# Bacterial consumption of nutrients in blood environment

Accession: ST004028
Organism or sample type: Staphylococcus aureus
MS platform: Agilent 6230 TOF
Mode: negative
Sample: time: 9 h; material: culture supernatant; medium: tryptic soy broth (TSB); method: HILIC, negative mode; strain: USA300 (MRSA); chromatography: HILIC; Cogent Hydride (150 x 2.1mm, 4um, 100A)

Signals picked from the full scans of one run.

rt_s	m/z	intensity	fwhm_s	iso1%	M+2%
703	554.299	1.2e4	4	-	-
703	1156.635	1.1e4	10	61	-
703	306.089	8.9e3	8	-	-
703	411.055	8.8e3	9	-	-
703	341.217	8.3e3	10	-	-
703	440.209	8.3e3	20	-	-
703	362.132	7.9e3	9	-	-
703	552.280	6.9e3	18	-	-
703	86.987	6.9e3	12	-	-
703	630.331	6.7e3	8	-	-
703	610.299	5.8e3	13	-	-
703	350.103	5.7e3	8	-	-
703	251.095	5.3e3	11	-	-
703	609.768	5.3e3	5	-	-
704	526.250	4.4e4	13	-	-
704	417.165	2.1e4	8	-	-
704	314.132	1.9e4	8	-	-
704	361.146	1.7e4	7	-	-
704	382.186	1.6e4	14	-	-
704	808.399	1.6e4	10	48	-
704	506.225	1.5e4	7	-	-
704	508.258	1.3e4	9	-	-
704	509.246	1.0e4	7	39	-
704	419.163	9.6e3	6	-	-
704	459.244	8.9e3	8	-	-
704	398.248	6.5e3	8	-	-
704	577.303	6.4e3	8	-	-
704	1037.997	6.3e3	20	-	-
705	382.120	4.0e4	9	-	-
705	261.075	3.8e4	13	16	32
705	339.091	2.9e4	16	-	-
705	112.039	2.6e4	22	-	-
705	463.284	2.4e4	6	25	-
705	448.232	1.9e4	11	-	-
705	463.204	1.8e4	9	-	-
705	277.070	1.7e4	18	-	-
705	304.101	1.4e4	8	-	-
705	650.351	1.2e4	9	-	-
705	588.331	1.1e4	14	-	-
705	478.236	1.0e4	9	-	-
